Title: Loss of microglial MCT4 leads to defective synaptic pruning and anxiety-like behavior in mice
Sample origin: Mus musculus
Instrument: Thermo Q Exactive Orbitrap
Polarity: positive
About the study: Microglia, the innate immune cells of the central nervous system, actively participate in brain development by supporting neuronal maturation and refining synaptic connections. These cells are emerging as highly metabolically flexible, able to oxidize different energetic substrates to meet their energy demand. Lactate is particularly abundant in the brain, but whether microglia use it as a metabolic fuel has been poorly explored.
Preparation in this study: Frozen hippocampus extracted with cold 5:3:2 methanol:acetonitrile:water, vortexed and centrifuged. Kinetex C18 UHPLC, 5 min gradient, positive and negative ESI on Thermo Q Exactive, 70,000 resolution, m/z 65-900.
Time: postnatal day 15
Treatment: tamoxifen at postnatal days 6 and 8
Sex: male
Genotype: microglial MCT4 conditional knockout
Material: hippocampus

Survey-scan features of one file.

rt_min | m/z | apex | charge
0.84 | 193.002 | 1.1e5 | -
0.84 | 232.013 | 1.0e5 | -
0.84 | 130.526 | 9.5e4 | -
0.84 | 187.985 | 8.1e4 | -
0.84 | 233.113 | 7.4e4 | -
0.84 | 243.990 | 7.1e4 | -
0.84 | 341.989 | 6.3e4 | -
0.84 | 242.935 | 6.0e4 | -
0.84 | 166.991 | 5.7e4 | -
0.84 | 144.102 | 5.5e4 | -
0.85 | 126.537 | 4.0e5 | -
0.85 | 106.023 | 2.9e5 | -
0.85 | 113.035 | 2.6e5 | -
0.85 | 349.118 | 2.5e5 | -
0.85 | 193.029 | 1.7e5 | -
0.85 | 202.029 | 1.7e5 | -
0.85 | 248.149 | 1.7e5 | -
0.85 | 231.991 | 1.6e5 | -
0.85 | 230.983 | 1.3e5 | -
0.85 | 245.077 | 1.1e5 | -
0.85 | 212.946 | 1.1e5 | -
0.85 | 103.521 | 1.1e5 | -
0.85 | 141.091 | 1.0e5 | -
0.85 | 164.991 | 9.1e4 | -
0.85 | 331.915 | 8.8e4 | -
0.85 | 76.076 | 8.8e4 | -
0.85 | 210.061 | 8.4e4 | -
0.85 | 224.480 | 8.0e4 | -
0.85 | 156.024 | 7.4e4 | -
0.85 | 262.062 | 6.0e4 | -
0.85 | 228.493 | 5.4e4 | -
0.85 | 165.055 | 3.6e5 | -
0.85 | 268.104 | 2.0e5 | -
0.86 | 136.076 | 4.7e5 | -
0.86 | 115.964 | 1.7e5 | -
0.86 | 119.049 | 1.0e5 | -
0.86 | 147.044 | 1.0e5 | -
0.86 | 212.053 | 1.2e5 | -
0.87 | 90.009 | 2.3e5 | -
0.87 | 172.953 | 7.4e4 | -
0.87 | 236.972 | 4.7e4 | -
0.87 | 272.970 | 4.4e4 | -
0.87 | 123.515 | 4.3e4 | -
0.89 | 211.941 | 4.7e5 | -
0.89 | 136.048 | 1.9e5 | -
0.89 | 90.008 | 2.1e5 | -
0.89 | 84.056 | 1.5e5 | -
0.89 | 183.986 | 7.2e4 | -
0.89 | 157.021 | 7.1e4 | -
0.89 | 242.525 | 6.5e4 | -
0.89 | 132.048 | 3.9e4 | -
0.89 | 139.112 | 3.2e4 | -
0.90 | 229.032 | 8.3e4 | -
0.90 | 144.957 | 5.2e4 | -
0.90 | 151.938 | 4.5e4 | -
0.90 | 97.065 | 4.4e4 | -
0.90 | 195.968 | 5.0e5 | -
0.90 | 154.059 | 2.5e5 | -
0.90 | 115.964 | 2.3e5 | -
0.90 | 119.001 | 1.4e5 | -
0.90 | 191.935 | 7.5e4 | -
0.90 | 223.006 | 5.1e4 | -
0.90 | 137.079 | 4.1e4 | -
0.90 | 143.959 | 3.9e4 | -
0.91 | 190.071 | 1.2e5 | -
0.91 | 194.036 | 4.7e4 | -
0.91 | 391.284 | 3.5e4 | -
0.91 | 123.044 | 2.0e5 | -
0.91 | 170.033 | 6.1e4 | -
0.92 | 115.964 | 2.4e5 | -
0.92 | 183.085 | 1.4e5 | -
0.92 | 218.959 | 5.6e4 | -
0.92 | 172.153 | 3.8e4 | -
0.93 | 112.520 | 6.2e4 | -
0.93 | 154.942 | 6.0e4 | -
0.94 | 287.980 | 1.6e5 | -
0.94 | 182.978 | 7.6e4 | -
0.94 | 159.028 | 5.9e4 | -
0.94 | 161.970 | 4.8e4 | -
0.94 | 243.027 | 4.7e4 | -
0.94 | 115.968 | 4.7e4 | -
0.94 | 167.107 | 4.0e4 | -
0.94 | 104.532 | 3.8e4 | -
0.94 | 280.962 | 3.2e4 | -
0.94 | 153.998 | 2.1e5 | -
0.94 | 154.984 | 1.5e5 | -
0.94 | 133.975 | 8.5e4 | -
0.94 | 83.536 | 7.4e4 | -
0.94 | 229.155 | 6.5e4 | -
0.94 | 117.982 | 5.9e4 | -
0.94 | 101.509 | 4.5e4 | -
0.94 | 132.048 | 3.7e4 | -
0.95 | 110.016 | 1.5e5 | -
0.95 | 189.018 | 1.1e5 | -
0.95 | 180.012 | 8.4e4 | -
0.95 | 287.087 | 5.4e4 | -
0.95 | 221.015 | 5.2e4 | -
0.95 | 252.990 | 5.0e4 | -
0.95 | 128.071 | 4.9e4 | -
0.95 | 125.964 | 4.7e4 | -
0.95 | 131.969 | 4.2e4 | -
0.95 | 89.060 | 3.9e4 | -
0.95 | 200.526 | 7.0e5 | 2
0.95 | 192.540 | 6.3e5 | 2
0.95 | 307.044 | 2.3e5 | -
0.95 | 152.057 | 1.7e5 | -
0.95 | 359.017 | 1.6e5 | -
0.95 | 181.032 | 1.4e5 | -
0.95 | 284.099 | 1.3e5 | -
0.95 | 400.044 | 1.2e5 | -
0.95 | 174.535 | 1.1e5 | -
0.95 | 209.015 | 1.1e5 | -
0.95 | 245.161 | 7.8e4 | -
0.95 | 191.520 | 6.7e4 | -
0.95 | 172.026 | 5.4e4 | -
0.95 | 120.021 | 5.3e4 | -
0.95 | 343.045 | 5.2e4 | -
0.95 | 240.012 | 4.3e4 | -
0.95 | 169.537 | 4.1e4 | -
0.96 | 255.006 | 1.2e5 | -
0.96 | 138.043 | 7.2e4 | -
0.96 | 369.013 | 6.6e4 | -
0.96 | 213.053 | 5.4e4 | -
0.98 | 198.008 | 9.8e4 | -
0.98 | 129.026 | 5.3e4 | -
0.98 | 143.959 | 4.5e4 | -
0.98 | 322.077 | 4.0e5 | 1
0.98 | 241.155 | 2.5e5 | -
0.98 | 110.016 | 1.8e5 | -
0.98 | 344.059 | 1.7e5 | -
0.98 | 176.038 | 1.6e5 | -
0.98 | 213.979 | 1.2e5 | -
0.98 | 182.977 | 8.4e4 | -
0.98 | 95.086 | 7.8e4 | -
0.98 | 204.980 | 5.6e4 | -
0.98 | 141.953 | 5.0e4 | -
0.98 | 85.029 | 4.6e4 | -
0.98 | 77.043 | 4.2e4 | -
0.98 | 173.001 | 4.2e4 | -
0.99 | 197.985 | 8.9e4 | -
0.99 | 114.055 | 5.6e4 | -
0.99 | 165.983 | 5.6e4 | -
0.99 | 118.032 | 4.5e4 | -
0.99 | 149.019 | 3.9e4 | -
0.99 | 391.284 | 4.8e4 | -
0.99 | 93.015 | 4.5e4 | -
0.99 | 113.970 | 4.1e4 | -
0.99 | 189.007 | 3.0e4 | -
1.00 | 158.973 | 4.4e4 | -
1.00 | 225.016 | 4.2e4 | -
1.01 | 283.263 | 1.0e5 | -
1.01 | 185.042 | 7.2e4 | -
1.01 | 127.039 | 4.8e4 | -
1.01 | 129.066 | 4.5e4 | -
1.01 | 275.935 | 3.8e4 | -
1.01 | 77.001 | 3.4e4 | -
1.02 | 194.118 | 3.9e5 | 1
1.02 | 68.993 | 3.0e5 | -
1.02 | 91.025 | 1.6e5 | -
1.02 | 183.986 | 9.7e4 | -
1.02 | 238.928 | 8.4e4 | -
1.02 | 162.059 | 5.6e4 | -
1.02 | 119.025 | 4.5e4 | -
1.02 | 213.185 | 3.2e4 | -
1.02 | 175.048 | 2.8e5 | -
1.02 | 153.066 | 2.4e5 | -
1.02 | 154.984 | 1.7e5 | -
1.02 | 173.079 | 1.4e5 | -
1.02 | 142.034 | 8.6e4 | -
1.02 | 154.050 | 7.9e4 | -
1.02 | 332.933 | 4.6e4 | -
1.02 | 331.916 | 4.6e4 | -
1.02 | 143.981 | 4.0e4 | -
1.02 | 100.039 | 3.0e4 | -
1.02 | 139.048 | 3.0e4 | -
1.03 | 104.532 | 5.0e4 | -
1.03 | 131.979 | 4.7e4 | -
1.03 | 83.058 | 9.1e4 | -
1.03 | 141.051 | 4.9e4 | -
1.03 | 157.021 | 4.8e4 | -
1.03 | 100.112 | 3.9e4 | -
1.03 | 211.132 | 3.7e4 | -
1.03 | 173.117 | 3.7e4 | -
1.03 | 72.009 | 3.6e4 | -
1.03 | 121.101 | 3.4e4 | -
1.04 | 103.050 | 1.2e5 | -
1.04 | 159.006 | 6.9e4 | -
1.04 | 255.232 | 5.6e4 | -
1.04 | 123.117 | 3.8e4 | -
1.04 | 218.139 | 2.1e5 | -
1.04 | 101.528 | 7.7e4 | -
1.04 | 70.514 | 7.1e4 | -
1.04 | 84.081 | 7.0e4 | -
1.04 | 117.982 | 6.3e4 | -
1.04 | 151.097 | 5.3e4 | -
1.04 | 322.107 | 5.2e4 | -
1.04 | 187.127 | 5.2e4 | -
1.04 | 164.136 | 4.0e4 | -
1.04 | 254.949 | 3.5e4 | -
1.05 | 269.284 | 3.1e4 | -
